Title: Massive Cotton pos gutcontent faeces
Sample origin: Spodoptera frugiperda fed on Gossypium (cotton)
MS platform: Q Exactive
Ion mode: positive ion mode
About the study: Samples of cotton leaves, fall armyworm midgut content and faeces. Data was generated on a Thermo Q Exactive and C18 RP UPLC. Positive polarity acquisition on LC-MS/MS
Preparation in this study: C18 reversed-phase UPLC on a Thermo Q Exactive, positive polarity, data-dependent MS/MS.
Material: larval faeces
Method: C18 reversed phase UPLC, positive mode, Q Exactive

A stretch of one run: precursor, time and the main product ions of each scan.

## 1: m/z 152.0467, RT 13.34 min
**+ (0-5%)** 69.9942; 91.0092; 100.0111; 116.9721; 129.0200
**++ (5-25%)** 78.9996; 79.0184; 97.0100; 100.0144; 115.9643; 133.9747; 138.9801
**+++ (25-100%)** 88.0048; 111.0206

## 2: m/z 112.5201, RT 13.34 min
**+ (0-5%)** 56.0253; 59.9310; 60.0451; 70.9921; 79.9998; 80.9960; 83.0609; 92.9594; 99.0065; 100.0808; 101.0116
**++ (5-25%)** 79.9973; 90.0013; 98.0078
**+++ (25-100%)** 89.0025

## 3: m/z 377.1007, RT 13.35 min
**+ (0-5%)** 56.9542; 168.8071; 194.7683; 256.3028; 312.9171; 330.6674
**++ (5-25%)** 217.2037; 222.9903; 237.0052; 275.0215; 293.0320; 336.0735; 354.0839
**+++ (25-100%)** 239.0216; 295.0475; 313.0585; 331.0685

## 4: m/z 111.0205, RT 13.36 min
**+ (0-5%)** 57.9355; 69.9942; 70.0018; 77.9995
**++ (5-25%)** 97.0101
**+++ (25-100%)** 78.9996; 88.0048

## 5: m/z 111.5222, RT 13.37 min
**+ (0-5%)** 56.9655; 60.0450; 63.9712; 84.8810; 89.0404; 91.0062; 93.0022; 100.0114
**++ (5-25%)** 78.9996; 79.9973; 97.0100; 98.0078
**+++ (25-100%)** 88.0048; 89.0025

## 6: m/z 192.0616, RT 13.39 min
**+ (0-5%)** 68.9828; 78.9853; 86.9932; 109.9789; 118.9840; 123.0404; 146.9801; 150.0218; 169.0345
**++ (5-25%)** 72.0451; 82.0144; 96.9956; 100.0248; 123.9647; 146.0300; 151.0354
**+++ (25-100%)** 110.0090; 128.0195

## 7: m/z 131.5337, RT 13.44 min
**+ (0-5%)** 103.1003; 113.1489
**++ (5-25%)** 79.0184; 97.0099; 100.0144; 111.0206; 115.9643
**+++ (25-100%)** 78.9996; 88.0048

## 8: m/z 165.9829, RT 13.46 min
**+ (0-5%)** 83.9304; 99.1083; 101.0253; 105.9240; 116.9723; 121.9871; 124.9566; 124.9780; 125.0384; 133.9750; 137.0149; 143.0485
**++ (5-25%)** 84.0118; 115.9644; 120.0327; 165.9829
**+++ (25-100%)** 102.0224; 142.9671

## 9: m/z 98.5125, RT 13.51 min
**+++ (25-100%)** 57.0455

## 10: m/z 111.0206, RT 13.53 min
**+ (0-5%)** 57.0499; 58.9572; 77.9995; 83.0674; 87.0048; 93.0025
**++ (5-25%)** 97.0101
**+++ (25-100%)** 78.9996; 88.0048

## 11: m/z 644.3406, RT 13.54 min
**+ (0-5%)** 67.0549; 69.0705; 70.9755; 84.0449; 98.9846; 121.1014; 135.1172; 140.8197; 144.0654; 155.0106; 173.0208; 237.2214; 274.1060; 348.3573; 644.3401
**++ (5-25%)** 447.2513
**+++ (25-100%)** 162.0762; 311.2578

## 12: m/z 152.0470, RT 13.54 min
**+ (0-5%)** 69.9942; 91.0091; 100.0110; 116.9723; 129.0202
**++ (5-25%)** 78.9996; 79.0185; 97.0101; 100.0144; 115.9644; 133.9748; 138.9801
**+++ (25-100%)** 88.0048; 111.0206

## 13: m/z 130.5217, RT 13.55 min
**++ (5-25%)** 52.0693; 57.0706; 64.0740; 67.9356; 71.8869; 74.0105; 76.0023; 77.9994; 87.0047; 88.0101; 97.0154; 126.9632
**+++ (25-100%)** 85.0074; 108.0232; 126.9723

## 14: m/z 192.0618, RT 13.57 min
**+ (0-5%)** 68.9828; 72.0450; 78.9853; 82.0142; 86.9934; 118.9839; 141.9591; 146.9806; 150.0217; 168.9984; 169.0346
**++ (5-25%)** 96.9957; 100.0249; 123.9646; 146.0300; 151.0355
**+++ (25-100%)** 110.0091; 128.0196

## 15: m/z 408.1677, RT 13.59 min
**+ (0-5%)** 197.0103; 211.0261; 213.0418; 215.0208; 281.1048; 349.1320; 349.1681
**++ (5-25%)** 170.9950; 174.9899; 185.0108; 189.0057; 199.0264; 203.0209; 225.0420; 239.0574; 253.0730; 267.0889
**+++ (25-100%)** 367.1414

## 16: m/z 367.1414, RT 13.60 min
**++ (5-25%)** 169.0155; 203.0212; 211.0264; 212.0214; 213.0420; 217.0367; 225.0422; 239.0578; 253.0733; 267.0891; 281.1044; 349.1317
**+++ (25-100%)** 170.9951; 174.9900; 185.0107; 189.0057; 199.0264; 367.1415

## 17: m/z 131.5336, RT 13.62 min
**+ (0-5%)** 73.9770; 82.9592; 91.0093
**++ (5-25%)** 97.0100; 111.0208; 115.9646
**+++ (25-100%)** 78.9996; 88.0048

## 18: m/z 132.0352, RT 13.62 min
**+ (0-5%)** 62.0021; 79.0184; 83.0557; 91.0090; 100.0144; 111.0205; 112.0182; 116.9722; 118.9672
**++ (5-25%)** 78.9996; 79.9973; 97.0100; 98.0076; 115.9643; 117.9597
**+++ (25-100%)** 88.0048; 89.0025

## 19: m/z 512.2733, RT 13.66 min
**+ (0-5%)** 304.3429; 347.6689; 382.1530; 396.1959; 413.9684
**++ (5-25%)** 89.0770; 166.9455; 176.9305; 205.9702; 219.9850; 220.1907; 235.9676; 258.9829; 358.1243; 461.8906
**+++ (25-100%)** 194.9409; 212.9509; 217.9568

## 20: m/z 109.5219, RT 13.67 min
**+ (0-5%)** 65.9930; 68.9942; 71.9408; 72.9379; 77.0018; 86.0070; 89.0090; 96.0100
**+++ (25-100%)** 77.9994; 87.0046

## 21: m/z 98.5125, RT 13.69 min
**+++ (25-100%)** 57.0455; 58.0293; 82.0658; 87.8867; 96.0216

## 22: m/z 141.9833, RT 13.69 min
**+ (0-5%)** 111.9675
**++ (5-25%)** 59.9310; 100.9571; 141.9835
**+++ (25-100%)** 118.9677

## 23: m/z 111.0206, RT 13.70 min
**+ (0-5%)** 56.9655; 60.9434; 91.0063
**++ (5-25%)** 97.0100
**+++ (25-100%)** 78.9997; 88.0048

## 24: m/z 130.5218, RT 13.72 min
**++ (5-25%)** 66.9969; 67.9355; 71.0495; 75.9678; 77.9993; 97.0157; 97.0445
**+++ (25-100%)** 76.0022; 85.0074; 87.0045; 108.0232; 126.9721

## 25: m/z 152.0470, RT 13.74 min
**+ (0-5%)** 69.9941; 91.0091; 100.0111; 116.9723; 129.0196
**++ (5-25%)** 78.9996; 79.0185; 97.0100; 100.0144; 115.9644; 133.9748; 138.9801
**+++ (25-100%)** 88.0048; 111.0206

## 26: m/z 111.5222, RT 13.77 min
**+ (0-5%)** 72.0631; 80.0351; 80.9649; 90.0320; 91.0064; 91.0867
**++ (5-25%)** 79.9973; 97.0102; 98.0077
**+++ (25-100%)** 78.9996; 88.0048; 89.0026

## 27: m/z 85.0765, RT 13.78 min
**++ (5-25%)** 58.0658; 68.0501
**+++ (25-100%)** 85.0766

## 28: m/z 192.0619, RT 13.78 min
**+ (0-5%)** 68.9830; 78.9851; 86.9932; 118.9842; 141.9590; 146.9805; 150.0221; 168.9986
**++ (5-25%)** 72.0451; 82.0145; 96.9956; 100.0249; 123.9647; 146.0300; 151.0355; 169.0348
**+++ (25-100%)** 110.0091; 128.0195

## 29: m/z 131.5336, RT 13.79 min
**+ (0-5%)** 52.9518; 54.9261; 59.9655; 100.0142; 116.9722
**++ (5-25%)** 97.0098; 111.0205; 115.9644
**+++ (25-100%)** 78.9996; 88.0048

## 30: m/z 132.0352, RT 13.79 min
**+ (0-5%)** 68.0873; 69.9943; 91.0089; 111.0205; 116.9720
**++ (5-25%)** 78.9996; 79.9972; 97.0098; 98.0077; 100.0142; 112.0179; 115.9644; 117.9594
**+++ (25-100%)** 88.0048; 89.0025

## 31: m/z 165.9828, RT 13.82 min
**+ (0-5%)** 61.0551; 65.9988; 83.9303; 112.9921; 120.0811; 121.9871; 123.9069; 125.0382; 130.9924; 138.9570
**++ (5-25%)** 84.0120; 115.9645; 120.0325; 124.9568; 124.9778; 165.9832
**+++ (25-100%)** 102.0224; 142.9670

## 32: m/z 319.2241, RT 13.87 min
**+ (0-5%)** 55.9350; 165.9708; 237.0575; 273.1373
**++ (5-25%)** 255.1263; 276.0805; 278.0965
**+++ (25-100%)** 301.2008; 319.2239

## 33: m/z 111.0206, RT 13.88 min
**+ (0-5%)** 57.8462; 62.6595; 62.8823; 67.5108; 68.6695; 76.5158; 78.5011; 82.5621; 90.5079; 95.2365; 104.6980
**++ (5-25%)** 79.4984; 88.5039; 97.0101; 99.5128
**+++ (25-100%)** 78.9996; 88.0048

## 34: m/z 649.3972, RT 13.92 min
**++ (5-25%)** 170.9950; 174.9901; 187.0264; 197.0474; 201.0418; 209.0470; 227.0577; 239.0574; 253.0727; 351.1443; 352.1650
**+++ (25-100%)** 183.0316; 185.0108; 189.0058; 199.0265; 203.0213; 241.0735; 353.1622

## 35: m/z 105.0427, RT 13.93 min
**++ (5-25%)** 95.0498; 105.0454
**+++ (25-100%)** 64.0165; 79.0547; 103.0546

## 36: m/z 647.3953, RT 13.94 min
**+ (0-5%)** 236.0487; 237.0565; 238.0639; 255.0684; 277.0864; 306.1282; 307.1305; 329.1205; 348.1375; 349.1416; 418.9868; 423.1246
**++ (5-25%)** 278.0962; 279.0999; 331.1357; 350.1526
**+++ (25-100%)** 333.1509; 351.1611

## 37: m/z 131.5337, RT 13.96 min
**+ (0-5%)** 50.9761; 69.9943; 100.0145; 116.9724; 119.8886
**++ (5-25%)** 97.0101; 111.0208; 115.9645
**+++ (25-100%)** 78.9996; 88.0048

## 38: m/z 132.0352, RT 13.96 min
**+ (0-5%)** 69.9023; 79.0186; 91.0088; 97.0502; 100.0111; 116.9723
**++ (5-25%)** 78.9996; 79.9972; 97.0101; 98.0078; 100.0144; 111.0208; 112.0184; 115.9644; 117.9599
**+++ (25-100%)** 88.0048; 89.0026

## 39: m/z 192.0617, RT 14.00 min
**+ (0-5%)** 68.9828; 78.9852; 81.0704; 86.9934; 118.9841; 141.9593; 146.9802; 150.0215
**++ (5-25%)** 72.0450; 82.0144; 96.9956; 100.0249; 123.9647; 146.0299; 151.0354; 169.0347
**+++ (25-100%)** 110.0092; 128.0195

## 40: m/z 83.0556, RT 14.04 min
**++ (5-25%)** 51.9128; 57.0534; 79.0030
**+++ (25-100%)** 56.0502

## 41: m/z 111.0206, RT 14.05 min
**+ (0-5%)** 87.0044; 91.8743
**++ (5-25%)** 77.9995; 97.0100
**+++ (25-100%)** 78.9996; 88.0049

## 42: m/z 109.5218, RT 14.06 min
**+ (0-5%)** 58.0483; 68.0583; 68.9941; 72.9379; 74.9982; 77.0017; 81.0705; 86.0071; 89.0088
**++ (5-25%)** 67.0549
**+++ (25-100%)** 77.9994; 87.0046

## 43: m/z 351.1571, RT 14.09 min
**++ (5-25%)** 155.0002; 158.9954; 169.0158; 201.0420; 212.0217; 217.0369
**+++ (25-100%)** 131.0004; 170.9949; 173.0108; 174.9902; 183.0313; 185.0108; 187.0264; 189.0058; 199.0264; 203.0214; 213.0419; 241.0734

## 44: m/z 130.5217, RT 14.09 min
**++ (5-25%)** 67.9355; 88.0398; 93.8842; 97.0153
**+++ (25-100%)** 76.0023; 85.0074; 87.0047; 108.0234; 126.9724

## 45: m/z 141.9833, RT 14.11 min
**+ (0-5%)** 118.1228
**++ (5-25%)** 59.9309; 100.9573; 141.9836
**+++ (25-100%)** 118.9677

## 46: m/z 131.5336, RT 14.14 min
**+ (0-5%)** 55.9783; 79.0185; 90.0056
**++ (5-25%)** 69.9943; 97.0099; 111.0206; 115.9643
**+++ (25-100%)** 78.9996; 88.0049

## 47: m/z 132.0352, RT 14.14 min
**+ (0-5%)** 69.9942; 94.8890; 116.9721; 118.9677
**++ (5-25%)** 78.9996; 79.9974; 97.0100; 98.0077; 100.0146; 111.0206; 112.0181; 115.9644; 117.9597
**+++ (25-100%)** 88.0049; 89.0026

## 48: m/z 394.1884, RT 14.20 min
**+ (0-5%)** 165.0208
**++ (5-25%)** 102.9067; 169.0154; 170.9948; 174.9900; 179.0363; 181.0166; 185.0107; 189.0058; 199.0267; 203.0220; 217.7889; 223.0264; 251.0567; 333.1356; 335.1867; 353.1619
**+++ (25-100%)** 335.1516

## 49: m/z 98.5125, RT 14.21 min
**+++ (25-100%)** 56.0501; 56.9322; 57.0454

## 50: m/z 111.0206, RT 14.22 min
**+ (0-5%)** 57.9193; 83.0257
**++ (5-25%)** 87.0046; 97.0100
**+++ (25-100%)** 78.9997; 88.0049

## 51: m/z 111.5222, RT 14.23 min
**+ (0-5%)** 69.8815; 70.0657; 78.9751; 89.1138; 91.0063; 100.0113
**++ (5-25%)** 78.9996; 79.9973; 97.0101; 98.0077
**+++ (25-100%)** 88.0048; 89.0026

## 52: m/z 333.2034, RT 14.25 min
**+ (0-5%)** 53.0290; 54.0800; 71.9694; 73.9366
**++ (5-25%)** 217.8143; 268.8499; 286.8613; 291.8667; 309.8761; 315.1929
**+++ (25-100%)** 333.2035

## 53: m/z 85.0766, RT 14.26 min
**+ (0-5%)** 58.0295; 75.9440
**++ (5-25%)** 58.0659; 68.0503
**+++ (25-100%)** 85.0766

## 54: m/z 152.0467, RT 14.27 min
**+ (0-5%)** 69.9942; 91.0091; 100.0110; 116.9723; 129.0199; 139.9882
**++ (5-25%)** 78.9996; 79.0185; 97.0100; 100.0144; 115.9643; 133.9748; 138.9801
**+++ (25-100%)** 88.0048; 111.0206

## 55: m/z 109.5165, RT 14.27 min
**+ (0-5%)** 68.9941; 72.9379; 83.9973; 87.8866; 97.0102
**++ (5-25%)** 78.9996
**+++ (25-100%)** 77.9994; 87.0046; 88.0048

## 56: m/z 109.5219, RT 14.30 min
**+ (0-5%)** 68.9941; 72.9378; 77.0016; 86.0069; 88.0064; 96.0099
**+++ (25-100%)** 77.9994; 87.0046

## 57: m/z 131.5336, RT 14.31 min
**+ (0-5%)** 50.9356; 69.9941; 86.1159; 100.0142; 116.9723; 116.9772
**++ (5-25%)** 97.0100; 111.0205; 115.9644
**+++ (25-100%)** 78.9995; 88.0048

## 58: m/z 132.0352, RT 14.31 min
**+ (0-5%)** 50.0012; 57.9549; 78.8803; 81.8680; 91.0087; 112.0181; 118.8622
**++ (5-25%)** 78.9996; 79.9973; 97.0101; 98.0077; 100.0144; 111.0205; 115.9644; 116.9722; 117.9597
**+++ (25-100%)** 88.0048; 89.0026

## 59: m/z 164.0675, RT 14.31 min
**+ (0-5%)** 56.0062; 57.9028; 58.9987; 83.0412; 96.9956; 113.9639; 121.0411; 136.0453; 140.9722
**++ (5-25%)** 118.0353; 123.0406; 141.0508; 146.0634
**+++ (25-100%)** 82.0144; 100.0248

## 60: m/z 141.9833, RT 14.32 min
**+ (0-5%)** 66.9533; 104.0342; 121.9110; 122.8805
**++ (5-25%)** 59.9309; 100.9573; 141.9836
**+++ (25-100%)** 118.9677
